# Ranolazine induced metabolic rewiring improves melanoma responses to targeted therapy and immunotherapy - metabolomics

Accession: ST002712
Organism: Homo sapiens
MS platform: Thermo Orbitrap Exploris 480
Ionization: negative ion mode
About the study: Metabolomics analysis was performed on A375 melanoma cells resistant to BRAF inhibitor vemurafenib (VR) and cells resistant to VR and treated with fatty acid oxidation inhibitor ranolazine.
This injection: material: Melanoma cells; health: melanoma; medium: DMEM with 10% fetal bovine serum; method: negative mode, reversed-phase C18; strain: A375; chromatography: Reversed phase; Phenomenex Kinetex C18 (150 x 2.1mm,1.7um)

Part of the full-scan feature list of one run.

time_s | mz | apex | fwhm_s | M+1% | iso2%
109 | 159.085 | 6.3e4 | 2 | - | -
109 | 217.072 | 6.0e4 | 3 | - | -
109 | 441.213 | 5.6e4 | 1 | - | -
109 | 291.109 | 5.1e4 | 4 | - | -
109 | 287.114 | 4.1e5 | 5 | 17 | -
109 | 417.213 | 2.1e5 | 2 | 24 | -
109 | 240.914 | 2.0e5 | 2 | - | -
109 | 239.129 | 1.8e5 | 6 | - | -
109 | 242.911 | 1.7e5 | 1 | - | -
109 | 87.045 | 1.4e5 | 17 | - | -
109 | 497.168 | 1.3e5 | 2 | - | -
109 | 168.103 | 9.2e4 | 2 | - | -
109 | 497.225 | 6.9e4 | 1 | - | -
109 | 371.146 | 6.6e4 | 1 | - | -
109 | 179.071 | 6.0e4 | 1 | - | -
109 | 191.056 | 5.2e4 | 4 | - | -
109 | 129.019 | 5.2e4 | 4 | - | -
109 | 259.083 | 4.8e4 | 1 | - | -
109 | 201.077 | 6.8e5 | 4 | - | -
109 | 301.166 | 4.4e5 | 2 | 14 | -
109 | 245.140 | 4.0e5 | 2 | - | -
109 | 149.061 | 2.9e5 | 2 | - | -
109 | 255.088 | 2.0e5 | 2 | - | -
109 | 231.087 | 1.5e5 | 4 | - | -
109 | 261.098 | 1.1e5 | 6 | - | -
109 | 130.051 | 1.1e5 | 57 | - | -
109 | 247.082 | 8.6e4 | 3 | - | -
109 | 230.986 | 7.3e4 | 1 | - | -
109 | 73.041 | 5.6e4 | 46 | - | -
110 | 345.156 | 6.6e5 | 4 | 19 | -
110 | 487.650 | 2.2e5 | 2 | - | -
110 | 227.041 | 8.8e4 | 2 | - | -
110 | 285.126 | 8.3e4 | 2 | - | -
110 | 183.066 | 7.7e4 | 5 | - | -
110 | 281.143 | 7.6e4 | 1 | - | -
110 | 482.254 | 7.1e4 | 1 | - | -
110 | 339.181 | 7.1e4 | 3 | - | -
110 | 241.057 | 6.8e4 | 2 | - | -
110 | 301.202 | 5.8e4 | 3 | - | -
110 | 183.139 | 5.3e4 | 5 | - | -
110 | 122.025 | 5.0e4 | 11 | - | -
110 | 229.145 | 6.0e5 | 4 | 15 | -
110 | 106.041 | 2.8e5 | 3 | - | -
110 | 181.087 | 1.6e5 | 5 | - | -
110 | 249.078 | 1.5e5 | 2 | - | -
110 | 289.166 | 1.3e5 | 2 | - | -
110 | 411.188 | 1.3e5 | 2 | - | -
110 | 71.014 | 1.2e5 | 62 | - | -
110 | 321.111 | 9.7e4 | 2 | - | -
110 | 237.077 | 8.8e4 | 3 | - | -
110 | 302.969 | 7.8e4 | 7 | - | -
110 | 163.077 | 7.7e4 | 5 | - | -
110 | 349.150 | 6.6e4 | 8 | - | -
110 | 89.024 | 6.4e5 | 13 | - | -
110 | 185.082 | 4.7e5 | 4 | - | -
110 | 157.069 | 2.6e5 | 4 | - | -
110 | 247.119 | 1.8e5 | 4 | - | -
110 | 279.127 | 1.4e5 | 3 | - | -
110 | 235.101 | 1.1e5 | 4 | - | -
110 | 348.130 | 1.0e5 | 3 | - | -
110 | 173.082 | 6.8e4 | 9 | - | -
110 | 301.121 | 5.9e4 | 1 | - | -
110 | 225.150 | 4.8e4 | 2 | - | -
110 | 187.134 | 7.0e5 | 2 | 11 | -
110 | 228.161 | 6.2e5 | 2 | 11 | -
110 | 115.077 | 5.5e5 | 3 | - | -
110 | 500.658 | 4.1e5 | 2 | 38 | -
110 | 87.009 | 4.1e5 | 7 | - | -
110 | 375.166 | 3.8e5 | 8 | - | -
110 | 389.182 | 3.2e5 | 4 | 22 | -
110 | 303.145 | 3.0e5 | 5 | - | -
110 | 365.137 | 1.7e5 | 2 | - | -
110 | 392.157 | 1.6e5 | 2 | - | -
110 | 524.657 | 1.5e5 | 2 | 41 | -
110 | 537.665 | 1.1e5 | 2 | 84 | -
110 | 128.035 | 1.0e5 | 64 | - | -
110 | 111.009 | 7.8e4 | 10 | - | -
110 | 268.983 | 7.7e4 | 2 | - | -
110 | 406.172 | 6.9e4 | 2 | - | -
110 | 413.193 | 6.7e4 | 2 | - | -
110 | 471.071 | 6.0e4 | 4 | - | -
110 | 193.087 | 5.0e4 | 4 | - | -
111 | 525.665 | 4.4e5 | 2 | 59 | -
111 | 101.024 | 3.9e5 | 46 | - | -
111 | 513.665 | 2.6e5 | 2 | 54 | -
111 | 343.176 | 2.3e5 | 5 | - | -
111 | 291.008 | 1.7e5 | 5 | - | -
111 | 344.979 | 1.6e5 | 5 | - | -
111 | 359.135 | 1.4e5 | 4 | - | -
111 | 242.078 | 1.4e5 | 5 | - | -
111 | 363.060 | 1.3e5 | 4 | - | -
111 | 248.961 | 1.1e5 | 7 | - | -
111 | 512.657 | 9.3e4 | 2 | - | -
111 | 379.153 | 6.1e4 | 2 | - | -
111 | 169.051 | 5.9e4 | 7 | - | -
111 | 426.982 | 5.6e4 | 3 | - | -
111 | 501.665 | 6.7e5 | 2 | 46 | -
111 | 315.181 | 6.3e5 | 2 | 14 | -
111 | 175.080 | 5.6e5 | 4 | - | -
111 | 115.040 | 3.4e5 | 21 | - | -
111 | 227.400 | 2.7e5 | 3 | - | -
111 | 538.674 | 2.3e5 | 1 | 50 | -
111 | 305.124 | 2.2e5 | 3 | - | -
111 | 377.022 | 1.7e5 | 5 | - | -
111 | 267.124 | 1.6e5 | 7 | - | -
111 | 239.084 | 1.5e5 | 5 | - | -
111 | 375.275 | 1.5e5 | 4 | - | -
111 | 307.096 | 1.3e5 | 2 | - | -
111 | 209.082 | 9.8e4 | 3 | - | -
111 | 297.171 | 8.2e4 | 5 | - | -
111 | 242.074 | 7.6e4 | 6 | - | -
111 | 375.052 | 7.2e4 | 4 | - | -
111 | 334.114 | 6.6e4 | 2 | - | -
111 | 78.919 | 6.3e4 | 2 | - | -
111 | 373.010 | 6.3e4 | 4 | - | -
111 | 342.200 | 5.6e4 | 4 | - | -
111 | 288.953 | 5.3e4 | 6 | - | -
111 | 286.083 | 6.9e5 | 5 | 20 | -
111 | 257.103 | 6.6e5 | 4 | - | -
111 | 241.108 | 6.5e5 | 3 | 10 | -
111 | 319.140 | 3.9e5 | 4 | 18 | -
111 | 431.229 | 3.8e5 | 2 | 25 | -
111 | 300.044 | 2.9e5 | 4 | 18 | -
111 | 362.970 | 2.4e5 | 1 | - | -
111 | 318.980 | 2.2e5 | 1 | - | -
111 | 225.113 | 2.1e5 | 4 | - | -
111 | 303.109 | 1.8e5 | 5 | - | -
111 | 329.124 | 1.7e5 | 8 | - | -
111 | 391.197 | 1.6e5 | 5 | - | -
111 | 319.176 | 1.5e5 | 3 | - | -
111 | 363.166 | 1.3e5 | 4 | - | -
111 | 249.153 | 1.2e5 | 1 | - | -
111 | 161.064 | 1.1e5 | 4 | - | -
111 | 389.145 | 9.9e4 | 5 | - | -
111 | 381.102 | 8.9e4 | 6 | - | -
111 | 180.973 | 8.2e4 | 8 | - | -
111 | 222.067 | 7.8e4 | 5 | - | -
111 | 209.112 | 7.5e4 | 4 | - | -
111 | 143.021 | 7.3e4 | 9 | - | -
111 | 380.156 | 6.4e4 | 4 | - | -
111 | 304.148 | 6.1e4 | 3 | - | -
111 | 345.119 | 5.7e4 | 4 | - | -
111 | 353.032 | 5.6e4 | 6 | - | -
111 | 449.035 | 4.9e4 | 3 | - | -
111 | 387.203 | 4.3e5 | 3 | 21 | -
111 | 241.081 | 3.3e5 | 5 | - | -
111 | 195.103 | 2.1e5 | 3 | - | -
111 | 93.001 | 2.0e5 | 5 | - | -
111 | 347.171 | 1.9e5 | 11 | - | -
111 | 377.182 | 1.7e5 | 3 | - | -
111 | 291.145 | 1.5e5 | 3 | - | -
111 | 381.048 | 1.5e5 | 5 | - | -
111 | 507.665 | 1.2e5 | 2 | - | -
111 | 398.951 | 1.1e5 | 2 | - | -
111 | 325.148 | 1.1e5 | 2 | - | -
111 | 450.198 | 1.1e5 | 3 | - | -
111 | 377.076 | 8.2e4 | 4 | - | -
111 | 223.101 | 8.2e4 | 5 | - | -
111 | 539.680 | 7.7e4 | 2 | - | -
111 | 368.940 | 6.3e4 | 5 | - | -
111 | 443.040 | 4.8e4 | 3 | - | -
112 | 259.155 | 4.3e5 | 3 | 23 | -
112 | 447.134 | 1.9e5 | 2 | - | -
112 | 367.032 | 1.7e5 | 4 | - | -
112 | 283.155 | 1.5e5 | 7 | - | -
112 | 156.991 | 1.4e5 | 6 | - | -
112 | 444.142 | 1.4e5 | 5 | - | -
112 | 194.989 | 1.3e5 | 8 | - | -
112 | 403.084 | 1.0e5 | 4 | - | -
112 | 297.098 | 8.7e4 | 4 | - | -
112 | 527.175 | 7.5e4 | 2 | - | -
112 | 447.187 | 6.4e4 | 4 | - | -
112 | 100.934 | 5.4e4 | 11 | - | -
112 | 207.051 | 5.0e4 | 5 | - | -
112 | 121.030 | 6.9e5 | 6 | 9 | -
112 | 305.161 | 3.1e5 | 5 | 19 | -
112 | 343.140 | 3.1e5 | 6 | - | -
112 | 262.976 | 2.0e5 | 8 | - | -
112 | 85.030 | 1.2e5 | 57 | - | -
112 | 199.170 | 1.2e5 | 13 | - | -
112 | 403.161 | 1.1e5 | 5 | - | -
112 | 153.092 | 8.3e4 | 3 | - | -
112 | 457.056 | 7.9e4 | 4 | - | -
112 | 293.080 | 7.7e4 | 4 | - | -
112 | 137.061 | 6.9e4 | 5 | - | -
112 | 97.066 | 6.7e4 | 9 | - | -
112 | 83.050 | 5.7e4 | 5 | - | -
112 | 300.102 | 7.1e5 | 6 | 24 | -
112 | 89.024 | 6.5e5 | 10 | - | -
112 | 333.156 | 3.9e5 | 5 | 22 | -
112 | 321.081 | 3.8e5 | 5 | - | -
112 | 209.004 | 2.1e5 | 8 | - | -
112 | 331.176 | 2.0e5 | 8 | - | -
112 | 275.114 | 1.6e5 | 7 | - | -
112 | 276.992 | 1.6e5 | 8 | - | -
112 | 84.028 | 1.3e5 | 29 | - | -
112 | 309.134 | 6.5e4 | 2 | - | -
112 | 139.076 | 6.3e4 | 7 | - | -
112 | 151.040 | 6.1e4 | 9 | - | -
112 | 223.064 | 6.0e4 | 3 | - | -
113 | 243.160 | 5.1e5 | 2 | 16 | -
113 | 412.966 | 5.0e5 | 2 | - | -
113 | 267.073 | 2.9e5 | 5 | - | -
113 | 307.065 | 2.1e5 | 5 | - | -
113 | 73.030 | 1.9e5 | 35 | - | -
113 | 256.236 | 1.8e5 | 19 | - | -
113 | 211.098 | 1.5e5 | 8 | - | -
113 | 258.106 | 9.9e4 | 4 | - | -
113 | 389.068 | 7.9e4 | 4 | - | -
113 | 436.928 | 6.1e4 | 5 | - | -
113 | 449.203 | 5.4e4 | 2 | - | -
113 | 317.161 | 7.0e5 | 4 | 15 | -
113 | 301.096 | 6.6e5 | 5 | - | -
113 | 368.977 | 3.0e5 | 2 | - | -
113 | 201.150 | 1.8e5 | 3 | - | -
113 | 102.957 | 1.8e5 | 8 | - | -
113 | 281.088 | 1.7e5 | 4 | - | -
113 | 641.091 | 1.6e5 | 12 | - | -
113 | 327.164 | 1.5e5 | 2 | - | -
113 | 389.218 | 1.2e5 | 5 | - | -
113 | 445.244 | 1.1e5 | 2 | - | -
113 | 358.995 | 1.0e5 | 7 | - | -
113 | 353.161 | 8.7e4 | 8 | - | -
113 | 293.016 | 8.4e4 | 5 | - | -
113 | 339.164 | 8.3e4 | 2 | - | -
113 | 307.140 | 7.9e4 | 4 | - | -
113 | 195.066 | 7.8e4 | 4 | - | -
113 | 269.176 | 7.1e4 | 5 | - | -
113 | 407.192 | 6.6e4 | 4 | - | -
113 | 237.117 | 6.5e4 | 4 | - | -
113 | 353.137 | 6.4e4 | 4 | - | -
113 | 375.130 | 5.4e4 | 3 | - | -
113 | 481.230 | 5.1e4 | 2 | - | -
113 | 129.976 | 2.2e5 | 6 | - | -
113 | 357.156 | 2.1e5 | 9 | - | -
113 | 155.071 | 1.9e5 | 10 | - | -
113 | 515.679 | 1.4e5 | 4 | - | -
113 | 276.054 | 1.1e5 | 7 | - | -
113 | 395.192 | 6.4e4 | 2 | - | -
113 | 153.056 | 8.0e4 | 11 | - | -
113 | 126.965 | 7.0e4 | 39 | - | -
113 | 222.070 | 6.6e4 | 4 | - | -
114 | 129.092 | 4.8e5 | 4 | - | -
114 | 241.145 | 4.0e5 | 3 | 15 | -
114 | 295.119 | 2.9e5 | 3 | - | -
114 | 302.073 | 2.7e5 | 6 | - | -
114 | 327.145 | 2.5e5 | 5 | - | -
114 | 146.025 | 1.6e5 | 4 | - | -
114 | 295.137 | 8.6e4 | 2 | - | -
114 | 168.003 | 8.3e4 | 7 | - | -
114 | 445.138 | 8.3e4 | 5 | - | -
114 | 104.954 | 5.7e4 | 5 | - | -
114 | 221.127 | 5.7e4 | 2 | - | -
114 | 419.247 | 5.5e4 | 5 | - | -
114 | 215.092 | 6.9e5 | 2 | 13 | -
114 | 299.113 | 3.5e5 | 3 | 18 | -
114 | 129.056 | 3.2e5 | 32 | - | -
114 | 99.045 | 1.9e5 | 12 | - | -
114 | 375.202 | 1.6e5 | 12 | - | -
114 | 321.156 | 1.5e5 | 4 | - | -
114 | 135.045 | 1.4e5 | 4 | - | -
114 | 113.061 | 1.3e5 | 11 | - | -
114 | 341.179 | 1.1e5 | 3 | - | -
114 | 286.202 | 8.9e4 | 2 | - | -
114 | 339.003 | 8.0e4 | 6 | - | -
114 | 358.159 | 6.9e4 | 2 | - | -
114 | 267.160 | 6.4e4 | 4 | - | -
114 | 290.197 | 6.2e4 | 2 | - | -
114 | 180.924 | 5.1e4 | 4 | - | -
114 | 283.119 | 7.1e5 | 4 | 14 | -
114 | 313.129 | 5.9e5 | 3 | 17 | -
114 | 253.108 | 3.0e5 | 3 | - | -
114 | 297.134 | 2.2e5 | 4 | - | -
114 | 387.166 | 2.1e5 | 8 | - | -
114 | 253.093 | 1.9e5 | 8 | - | -
114 | 197.118 | 1.3e5 | 2 | - | -
114 | 304.213 | 1.2e5 | 1 | - | -
114 | 369.155 | 1.1e5 | 7 | - | -
114 | 209.118 | 9.7e4 | 5 | - | -
114 | 349.142 | 9.4e4 | 3 | - | -
114 | 167.071 | 9.0e4 | 10 | - | -
114 | 151.076 | 8.5e4 | 4 | - | -
114 | 235.098 | 8.4e4 | 2 | - | -
114 | 97.030 | 6.1e4 | 10 | - | -
114 | 415.161 | 6.1e4 | 2 | - | -
114 | 165.041 | 2.6e5 | 2 | - | -
114 | 182.989 | 2.0e5 | 5 | - | -
114 | 177.092 | 1.2e5 | 2 | - | -
114 | 283.137 | 1.2e5 | 2 | - | -
114 | 403.234 | 1.1e5 | 2 | - | -
114 | 119.947 | 9.9e4 | 9 | - | -
114 | 355.140 | 9.0e4 | 5 | - | -
114 | 434.167 | 7.3e4 | 2 | - | -
114 | 379.197 | 6.6e4 | 3 | - | -
114 | 361.062 | 5.2e4 | 5 | - | -
115 | 301.129 | 6.9e5 | 3 | - | -
115 | 225.077 | 1.3e5 | 7 | - | -
115 | 339.145 | 1.2e5 | 3 | - | -
115 | 213.056 | 1.0e5 | 2 | - | -
115 | 329.233 | 8.7e4 | 1 | - | -
115 | 269.212 | 7.6e4 | 9 | - | -
115 | 573.292 | 7.1e4 | 3 | - | -
115 | 241.181 | 6.0e4 | 6 | - | -
115 | 80.917 | 5.8e4 | 12 | - | -
115 | 177.040 | 5.4e4 | 2 | - | -
115 | 402.185 | 5.4e4 | 4 | - | -
115 | 284.103 | 5.2e4 | 2 | - | -
115 | 269.249 | 5.1e4 | 4 | - | -
115 | 534.985 | 2.8e5 | 1 | - | -
115 | 506.989 | 1.8e5 | 1 | - | -
115 | 431.192 | 1.8e5 | 4 | - | -
115 | 310.164 | 1.2e5 | 1 | - | -
115 | 285.207 | 9.4e4 | 1 | - | -
115 | 193.087 | 7.7e4 | 4 | - | -
115 | 324.179 | 7.2e4 | 1 | - | -
115 | 225.150 | 7.2e4 | 3 | - | -
115 | 376.170 | 6.8e4 | 7 | - | -
115 | 421.208 | 6.1e4 | 4 | - | -
115 | 388.170 | 4.9e4 | 3 | - | -
115 | 373.150 | 2.3e5 | 5 | - | -
115 | 361.150 | 2.1e5 | 6 | - | -
115 | 277.184 | 2.0e5 | 2 | - | -
115 | 287.150 | 1.9e5 | 6 | - | -
115 | 238.102 | 9.8e4 | 9 | - | -
115 | 363.203 | 8.7e4 | 8 | - | -
115 | 225.062 | 7.9e4 | 2 | - | -
115 | 433.244 | 7.8e4 | 6 | - | -
115 | 376.161 | 5.4e4 | 2 | - | -
115 | 434.203 | 5.0e4 | 2 | - | -
115 | 222.121 | 5.4e5 | 9 | - | -
115 | 359.066 | 4.7e5 | 8 | 17 | -
115 | 373.187 | 4.3e5 | 8 | 25 | -
115 | 345.050 | 2.9e5 | 9 | - | -
115 | 361.187 | 1.9e5 | 7 | - | -
115 | 371.207 | 1.8e5 | 4 | - | -
115 | 309.153 | 1.7e5 | 2 | - | -
115 | 341.161 | 1.6e5 | 8 | - | -
115 | 302.133 | 1.2e5 | 2 | - | -
115 | 111.045 | 8.3e4 | 12 | - | -
115 | 78.919 | 7.2e4 | 6 | - | -
115 | 355.195 | 6.6e4 | 3 | - | -
115 | 223.098 | 6.5e4 | 3 | - | -
115 | 183.066 | 6.1e4 | 2 | - | -
115 | 351.122 | 5.8e4 | 2 | - | -
115 | 172.958 | 5.5e4 | 4 | - | -
115 | 223.028 | 5.3e4 | 2 | - | -
116 | 161.100 | 5.0e5 | 9 | - | -
116 | 445.208 | 1.3e5 | 9 | - | -
116 | 307.159 | 7.7e4 | 2 | - | -
116 | 223.118 | 3.5e5 | 11 | - | -
116 | 239.092 | 3.5e5 | 3 | - | -
116 | 333.135 | 3.4e5 | 1 | - | -
116 | 144.045 | 3.0e5 | 2 | - | -
116 | 365.140 | 2.1e5 | 1 | - | -
116 | 347.151 | 1.5e5 | 1 | - | -
116 | 266.147 | 1.1e5 | 2 | - | -
116 | 503.250 | 5.5e4 | 7 | - | -
116 | 106.041 | 3.6e5 | 2 | - | -
116 | 155.002 | 1.5e5 | 20 | - | -
116 | 263.129 | 8.0e4 | 1 | - | -
117 | 146.966 | 5.1e5 | 10 | - | -
117 | 417.213 | 3.2e5 | 4 | 21 | -
117 | 621.305 | 3.0e5 | 2 | 24 | -
117 | 291.200 | 2.2e5 | 2 | - | -
117 | 317.197 | 1.9e5 | 2 | - | -
117 | 295.155 | 8.0e4 | 2 | - | -
117 | 479.301 | 7.6e4 | 2 | - | -
117 | 391.161 | 7.2e4 | 6 | - | -
117 | 251.113 | 5.7e4 | 4 | - | -
117 | 342.200 | 4.9e4 | 2 | - | -
117 | 283.104 | 5.8e5 | 9 | - | -
117 | 571.289 | 5.7e5 | 2 | 27 | -
117 | 555.273 | 4.3e5 | 1 | 38 | -
117 | 403.197 | 4.1e5 | 4 | 21 | -
117 | 357.192 | 3.9e5 | 4 | 22 | -
117 | 321.174 | 3.1e5 | 1 | - | -
117 | 138.020 | 3.0e5 | 4 | - | -
117 | 295.086 | 2.1e5 | 7 | - | -
117 | 385.187 | 2.0e5 | 4 | - | -
117 | 371.171 | 2.0e5 | 10 | - | -
117 | 249.150 | 1.4e5 | 1 | - | -
117 | 185.155 | 1.3e5 | 12 | - | -
117 | 419.229 | 1.2e5 | 9 | - | -
117 | 345.192 | 1.2e5 | 8 | - | -
117 | 241.217 | 1.1e5 | 8 | - | -
117 | 461.239 | 1.0e5 | 4 | - | -
117 | 467.207 | 1.0e5 | 5 | - | -
117 | 275.169 | 1.0e5 | 2 | - | -
117 | 404.310 | 9.8e4 | 5 | - | -
117 | 475.255 | 8.0e4 | 7 | - | -
117 | 325.129 | 8.0e4 | 7 | - | -
117 | 205.107 | 7.6e4 | 7 | - | -
117 | 151.040 | 6.9e4 | 2 | - | -
117 | 281.103 | 6.7e4 | 11 | - | -
117 | 275.150 | 5.8e4 | 2 | - | -
117 | 587.307 | 2.2e5 | 1 | - | -
117 | 323.169 | 1.8e5 | 2 | - | -
117 | 229.108 | 1.5e5 | 2 | - | -
117 | 305.033 | 1.3e5 | 7 | - | -
117 | 371.084 | 8.2e4 | 8 | - | -
